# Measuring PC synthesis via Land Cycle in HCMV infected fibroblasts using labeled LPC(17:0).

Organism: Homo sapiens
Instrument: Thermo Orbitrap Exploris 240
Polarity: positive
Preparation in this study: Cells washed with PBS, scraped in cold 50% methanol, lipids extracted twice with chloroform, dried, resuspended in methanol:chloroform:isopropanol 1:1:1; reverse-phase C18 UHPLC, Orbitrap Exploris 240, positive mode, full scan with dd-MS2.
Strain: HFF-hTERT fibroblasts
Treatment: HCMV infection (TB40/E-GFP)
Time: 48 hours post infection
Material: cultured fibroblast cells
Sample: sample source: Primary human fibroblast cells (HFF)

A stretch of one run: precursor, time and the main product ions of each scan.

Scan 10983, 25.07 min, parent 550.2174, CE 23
(77.0531,19)
(88.9784,19)
(130.9932,20)
(202.0779,100)
(228.9627,32)
(286.7739,22)
(518.5771,21)

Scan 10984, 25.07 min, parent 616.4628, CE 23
(133.0859,22)
(202.0776,100)
(212.9790,19)
(228.9675,20)
(357.8842,17)

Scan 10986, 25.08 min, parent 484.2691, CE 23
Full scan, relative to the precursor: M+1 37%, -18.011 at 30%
(89.1083,14)
(202.0778,100)
(212.1873,12)
(338.3767,12)
(447.7584,15)
(457.8867,12)
(484.2748,39)

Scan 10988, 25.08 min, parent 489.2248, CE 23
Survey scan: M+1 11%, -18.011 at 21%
(99.0438,28)
(157.1168,21)
(202.0779,100)
(282.0471,21)
(357.1210,24)

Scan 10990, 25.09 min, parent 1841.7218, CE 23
(202.0783,100)
(203.0856,19)
(203.5771,18)
(228.9694,26)
(884.4918,19)
(1133.2273,16)
(1170.8496,17)
(1186.6320,17)
(1314.1971,16)

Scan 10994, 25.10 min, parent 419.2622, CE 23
(88.9782,27)
(182.1224,20)
(202.0776,100)
(203.0819,22)
(213.1830,22)
(265.8722,23)
(359.2327,21)
(370.9088,21)

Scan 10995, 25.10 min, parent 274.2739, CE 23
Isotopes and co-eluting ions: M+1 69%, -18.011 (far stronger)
(76.0649,6)
(104.8855,5)
(159.0765,6)
(159.8770,4)
(202.0780,23)
(220.8459,5)
(228.9622,11)
(256.7096,5)
(274.2738,100)

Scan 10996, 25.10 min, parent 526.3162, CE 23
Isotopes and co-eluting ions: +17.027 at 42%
(103.9335,14)
(115.1230,13)
(169.9043,17)
(189.9051,12)
(202.0780,100)
(356.9949,17)
(452.1258,14)
(517.9377,13)

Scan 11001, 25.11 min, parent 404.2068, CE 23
(68.9889,53)
(86.0857,61)
(160.8052,72)
(226.9380,66)
(228.9627,100)

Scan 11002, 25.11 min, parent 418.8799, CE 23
(76.8989,86)
(168.8900,100)
(195.0080,89)
(221.1018,93)

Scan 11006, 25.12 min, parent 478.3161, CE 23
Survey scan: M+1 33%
(76.9749,85)
(178.8027,94)
(228.9695,100)
(248.9373,88)
(425.8609,75)

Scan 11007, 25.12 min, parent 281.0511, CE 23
(219.2446,27)
(228.9683,34)
(281.0516,100)

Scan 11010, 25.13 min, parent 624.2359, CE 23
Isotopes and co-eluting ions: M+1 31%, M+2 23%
(65.8787,67)
(69.2542,64)
(88.3141,62)
(94.6007,68)
(121.2312,73)
(228.9623,100)
(535.0555,62)
(601.4305,66)

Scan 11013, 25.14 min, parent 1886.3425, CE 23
(156.0940,27)
(179.0963,23)
(195.0818,22)
(228.9553,52)
(228.9712,100)
(242.6384,23)
(595.0359,23)
(715.2786,21)
(738.5844,22)
(1775.7759,25)

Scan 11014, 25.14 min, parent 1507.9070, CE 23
(211.6823,76)
(428.0585,100)
(440.9197,79)
(464.7806,79)
(484.9594,83)
(701.7341,84)
(744.3986,96)

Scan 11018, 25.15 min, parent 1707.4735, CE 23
(269.6037,86)
(342.6271,87)
(450.6961,100)
(482.3612,97)
(1420.9110,95)

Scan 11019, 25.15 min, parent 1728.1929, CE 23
(202.0889,22)
(208.7520,13)
(211.3304,12)
(228.9659,100)
(252.3866,13)
(346.5406,12)
(349.0355,14)
(356.2575,14)
(397.0144,12)
(424.2197,13)
(504.0136,15)
(680.6733,14)
(809.0806,14)
(1607.5375,16)

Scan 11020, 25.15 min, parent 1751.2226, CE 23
(167.8905,58)
(178.1868,60)
(202.0890,100)
(296.9264,60)
(334.7848,64)
(348.3376,69)
(501.0549,72)
(534.4775,64)

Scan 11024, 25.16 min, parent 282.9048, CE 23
(52.0212,51)
(105.1180,52)
(134.9824,50)
(228.9607,100)

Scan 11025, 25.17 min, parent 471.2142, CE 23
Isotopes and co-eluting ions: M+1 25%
(70.9386,15)
(90.0389,16)
(93.0307,17)
(106.9187,16)
(219.1503,17)
(228.9581,63)
(228.9738,43)
(336.1152,19)
(353.0317,15)
(471.2141,100)

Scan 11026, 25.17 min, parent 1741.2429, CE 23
(171.5093,100)
(204.2954,96)
(289.9377,80)
(503.1520,88)

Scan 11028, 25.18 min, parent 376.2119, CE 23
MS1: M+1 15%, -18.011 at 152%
(88.9782,83)
(105.0707,52)
(167.9913,49)
(182.1073,47)
(202.0890,81)
(228.9653,100)
(333.7030,52)
(353.9691,46)

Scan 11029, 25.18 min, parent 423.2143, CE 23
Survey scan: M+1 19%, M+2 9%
(81.8813,6)
(82.8903,5)
(86.9743,5)
(228.9708,19)
(349.0951,6)
(423.2133,100)

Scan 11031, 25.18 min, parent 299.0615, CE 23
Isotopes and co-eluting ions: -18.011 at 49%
(53.9042,51)
(55.0736,50)
(69.0082,51)
(191.9819,58)
(196.2396,50)
(202.0657,81)
(206.8671,46)
(225.1269,100)
(228.9603,69)
(228.9717,58)
(274.3069,49)
(299.0624,67)

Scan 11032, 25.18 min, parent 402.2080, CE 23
(50.0290,88)
(62.9201,82)
(63.1785,87)
(68.6518,98)
(72.4520,100)
(102.7434,95)
(114.4538,87)
(360.0782,93)

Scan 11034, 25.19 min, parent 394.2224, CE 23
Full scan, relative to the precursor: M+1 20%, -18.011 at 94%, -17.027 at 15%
(88.9782,73)
(143.9656,65)
(202.0657,100)
(228.9666,80)

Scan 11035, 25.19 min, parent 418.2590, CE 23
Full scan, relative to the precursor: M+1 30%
(66.0800,70)
(88.9781,82)
(228.9593,94)
(228.9718,100)
(278.1569,83)
(377.2320,80)
(405.2986,82)

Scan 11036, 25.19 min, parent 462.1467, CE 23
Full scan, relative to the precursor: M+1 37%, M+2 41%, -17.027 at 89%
(51.3186,79)
(54.2250,74)
(56.3324,84)
(66.3531,75)
(67.1431,74)
(70.3635,79)
(90.6035,85)
(120.1696,72)
(134.9336,91)
(228.9666,100)
(365.3099,80)
(403.5727,87)

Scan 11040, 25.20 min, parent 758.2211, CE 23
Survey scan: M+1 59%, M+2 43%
(149.0455,7)
(154.0456,6)
(167.0557,13)
(221.0840,27)
(225.0431,13)
(239.0956,24)
(239.8114,6)
(281.0508,47)
(299.0615,100)
(341.0178,15)
(355.0700,40)
(359.0282,42)
(415.0363,57)
(429.0884,56)
(439.6678,6)
(475.0086,7)
(475.0564,7)
(503.1076,62)

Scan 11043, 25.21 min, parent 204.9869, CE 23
(48.0422,13)
(54.9019,13)
(88.9782,21)
(109.9621,12)
(124.0924,11)
(153.8213,13)
(201.1361,14)
(204.9865,100)

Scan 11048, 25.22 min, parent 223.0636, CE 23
(129.0901,17)
(129.1253,19)
(149.9719,20)
(185.9501,21)
(189.7699,17)
(223.0632,100)

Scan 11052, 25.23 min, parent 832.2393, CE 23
(89.0460,10)
(92.0842,11)
(116.0632,11)
(203.0708,10)
(214.1844,10)
(221.0843,20)
(228.9691,26)
(239.0949,22)
(281.0508,12)
(299.0620,26)
(299.1738,12)
(311.9971,11)
(355.0705,100)
(429.0883,19)
(440.9941,10)
(495.8474,10)
(501.5554,11)
(503.1074,13)

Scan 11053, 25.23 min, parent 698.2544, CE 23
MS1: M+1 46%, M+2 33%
(78.9698,52)
(88.9782,56)
(94.1181,51)
(141.0237,58)
(228.9681,92)
(295.1041,100)
(325.3856,60)
(434.8199,54)
(467.4926,56)
(606.0005,58)
(623.6945,59)

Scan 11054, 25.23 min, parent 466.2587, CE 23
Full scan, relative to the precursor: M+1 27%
(56.9275,47)
(60.0014,56)
(153.8795,53)
(172.1006,50)
(208.2312,56)
(228.9684,100)
(304.9198,56)
(320.8690,57)
(420.7403,55)

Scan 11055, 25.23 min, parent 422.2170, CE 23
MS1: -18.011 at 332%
(58.0168,84)
(65.0280,95)
(124.1608,94)
(216.8528,100)
(287.9828,96)
(319.2951,97)

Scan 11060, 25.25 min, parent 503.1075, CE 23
(109.0212,11)
(228.9655,100)
(236.1809,10)
(281.0522,12)
(299.0628,35)
(316.0724,12)
(415.0374,36)

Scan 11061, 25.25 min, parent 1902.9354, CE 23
(157.1068,47)
(163.5287,47)
(228.9644,100)
(742.0988,54)
(1235.6271,54)

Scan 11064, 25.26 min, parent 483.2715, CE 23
(61.1439,100)
(61.6295,93)
(63.6453,98)
(72.5424,84)
(75.6865,87)
(76.8432,78)
(78.5355,71)
(102.5031,76)
(122.3572,88)
(126.4821,90)
(128.4208,89)
(134.1691,83)
(200.0608,82)
(335.2803,97)

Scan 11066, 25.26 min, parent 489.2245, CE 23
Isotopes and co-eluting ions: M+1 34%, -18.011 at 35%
(66.0565,5)
(148.1122,5)
(228.9654,6)
(400.9859,7)
(431.9945,5)
(438.4641,5)
(489.2245,100)

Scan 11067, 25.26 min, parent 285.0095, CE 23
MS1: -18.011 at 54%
(110.9870,41)
(121.1484,40)
(132.1371,40)
(202.0657,89)
(228.9641,100)

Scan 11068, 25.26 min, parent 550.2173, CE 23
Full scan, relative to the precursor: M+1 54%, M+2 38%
(91.0708,56)
(100.0351,53)
(165.9273,57)
(202.0888,100)
(228.9670,60)

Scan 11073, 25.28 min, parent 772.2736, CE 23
(80.9481,88)
(89.3104,76)
(121.4474,61)
(190.5305,75)
(207.0426,69)
(228.9710,100)
(284.4067,69)

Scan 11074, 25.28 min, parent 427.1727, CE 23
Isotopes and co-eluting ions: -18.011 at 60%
(59.9184,18)
(62.9617,18)
(68.8873,19)
(71.8890,19)
(202.0890,41)
(228.9630,19)
(239.0565,21)
(347.0772,21)
(365.0816,22)
(427.1701,100)

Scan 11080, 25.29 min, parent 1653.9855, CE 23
(167.2941,51)
(202.0888,100)
(235.1043,54)
(529.2993,56)
(997.8801,58)
(1314.7350,63)
(1563.1957,58)

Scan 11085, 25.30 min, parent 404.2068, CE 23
(62.2191,83)
(65.6445,100)
(98.4964,84)
(108.0734,84)
(122.4768,89)
(149.9140,82)
(159.6628,99)

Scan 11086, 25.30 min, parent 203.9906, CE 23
(50.0653,12)
(63.0380,13)
(65.0532,13)
(100.9527,13)
(194.1813,11)
(194.8920,12)
(203.9908,100)

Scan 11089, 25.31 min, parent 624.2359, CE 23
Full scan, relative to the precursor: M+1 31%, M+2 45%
(172.1888,33)
(188.0301,30)
(228.9662,100)
(277.9492,31)
(364.9913,32)
(594.6267,33)

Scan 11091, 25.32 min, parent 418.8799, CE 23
(82.1077,80)
(82.3524,77)
(93.7459,78)
(103.6899,96)
(136.8749,85)
(168.5008,100)
(205.3623,86)
(228.9631,91)
(248.4538,89)

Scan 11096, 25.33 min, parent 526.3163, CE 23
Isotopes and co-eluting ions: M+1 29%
(202.0777,82)
(217.1122,15)
(228.9684,100)
(439.1057,17)
(481.8210,15)
(484.8837,14)

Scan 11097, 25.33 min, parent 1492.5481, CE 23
(202.0782,93)
(223.9460,16)
(228.9600,100)
(228.9756,34)
(373.4594,16)
(480.1079,18)
(486.5171,22)

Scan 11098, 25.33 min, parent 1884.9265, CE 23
(202.0778,100)
(203.0813,25)
(218.5974,18)
(259.7659,22)
(399.1541,18)
(513.2352,18)
(624.5442,22)
(694.4266,20)
(1437.6603,21)

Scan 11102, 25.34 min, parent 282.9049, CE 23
(202.0779,100)
(214.9485,18)
(228.9683,28)

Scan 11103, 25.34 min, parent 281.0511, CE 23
(79.9633,13)
(88.9782,13)
(140.8408,13)
(202.0776,100)
(228.9657,92)
(281.0515,34)

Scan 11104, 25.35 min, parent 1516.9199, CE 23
(168.0762,21)
(171.0081,20)
(187.2207,19)
(202.0781,100)
(205.2177,18)
(205.6941,23)
(216.8329,25)
(231.8669,24)
(276.1105,21)
(487.2394,20)
(515.0425,24)
(674.4492,18)
(1139.7634,24)
(1492.3751,23)

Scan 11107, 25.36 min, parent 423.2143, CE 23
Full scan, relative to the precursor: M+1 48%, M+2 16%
(70.9621,7)
(88.9784,7)
(121.9926,5)
(202.0776,30)
(228.9656,23)
(409.8435,6)
(423.2140,100)

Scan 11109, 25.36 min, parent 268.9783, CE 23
(193.9707,14)
(202.0777,100)
(209.9054,15)
(228.9597,25)
(241.1588,14)

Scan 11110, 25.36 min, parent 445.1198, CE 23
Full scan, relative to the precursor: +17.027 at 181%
(65.9937,13)
(80.0566,13)
(91.9844,13)
(202.0778,100)
(249.2181,15)
(397.4897,15)

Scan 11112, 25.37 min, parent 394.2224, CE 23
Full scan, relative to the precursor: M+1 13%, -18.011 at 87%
(65.0875,46)
(115.9921,58)
(228.9651,100)
(281.8959,52)
(304.9267,51)
(317.7721,64)

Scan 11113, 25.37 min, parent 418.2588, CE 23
(53.9337,77)
(88.9781,100)
(94.1148,93)
(228.9731,98)
(296.1830,88)

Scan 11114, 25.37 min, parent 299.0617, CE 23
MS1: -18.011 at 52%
(51.9458,44)
(58.0661,52)
(59.9188,48)
(76.0141,39)
(99.0129,49)
(138.9104,47)
(225.1277,100)
(228.9686,74)
(257.1700,43)

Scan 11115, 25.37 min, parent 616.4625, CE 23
(70.9124,42)
(228.9649,100)
(239.9428,43)
(285.0952,50)
(354.4198,44)

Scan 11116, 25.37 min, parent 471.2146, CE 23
(88.0464,14)
(155.9974,13)
(283.2052,14)
(388.8052,14)
(471.2132,100)

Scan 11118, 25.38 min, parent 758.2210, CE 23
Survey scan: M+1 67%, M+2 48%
(80.9478,10)
(149.0452,12)
(167.0562,8)
(221.0849,23)
(225.0430,8)
(239.0951,15)
(281.0511,37)
(295.1036,7)
(299.0616,100)
(299.9691,6)
(341.0174,10)
(355.0696,44)
(359.0281,35)
(415.0357,48)
(429.0889,63)
(442.1271,6)
(503.1077,55)
(729.9714,5)

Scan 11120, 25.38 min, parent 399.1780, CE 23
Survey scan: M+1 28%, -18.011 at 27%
(62.0099,2)
(120.8522,2)
(204.7981,2)
(228.9633,3)
(249.2149,2)
(263.9403,2)
(399.1774,100)

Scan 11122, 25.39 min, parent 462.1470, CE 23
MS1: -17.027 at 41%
(52.7436,86)
(64.1039,96)
(75.8706,100)
(131.8228,91)
(143.5230,97)

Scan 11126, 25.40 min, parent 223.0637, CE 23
(115.1443,21)
(223.0636,100)

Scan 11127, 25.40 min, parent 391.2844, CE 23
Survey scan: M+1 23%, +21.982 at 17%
(68.0605,99)
(79.9119,93)
(218.0657,93)
(228.9714,100)
(272.1897,90)

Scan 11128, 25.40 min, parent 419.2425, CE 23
(88.9785,81)
(93.0485,83)
(177.9888,96)
(194.2344,100)
(232.2026,90)
(392.7132,85)

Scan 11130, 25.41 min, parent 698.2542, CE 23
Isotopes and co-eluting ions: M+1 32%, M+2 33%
(77.9816,25)
(88.9781,28)
(228.9675,100)
(263.9085,29)
(321.0907,30)
(418.3364,29)
(691.6251,28)

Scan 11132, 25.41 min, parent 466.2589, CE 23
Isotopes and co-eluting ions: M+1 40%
(57.9942,12)
(82.0847,11)
(203.2214,11)
(228.9655,100)
(251.0397,10)
(330.1769,11)
(460.4656,12)

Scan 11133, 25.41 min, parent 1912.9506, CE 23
(174.6385,53)
(212.4483,53)
(228.9632,100)
(276.8332,67)
(458.9014,61)
(651.0841,63)
(770.0430,61)
(984.8166,59)
(1523.7462,71)
(1893.3502,72)

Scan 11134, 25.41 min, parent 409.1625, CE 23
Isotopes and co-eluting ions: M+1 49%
(102.1261,24)
(141.0377,22)
(145.0523,22)
(149.9023,25)
(163.0718,22)
(234.9600,26)
(309.7324,26)
(409.1634,100)

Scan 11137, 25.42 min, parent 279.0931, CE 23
(66.9982,6)
(86.9972,7)
(206.2500,6)
(228.9631,7)
(279.0934,100)

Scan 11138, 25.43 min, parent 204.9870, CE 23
(88.9781,16)
(140.9152,10)
(204.9871,100)
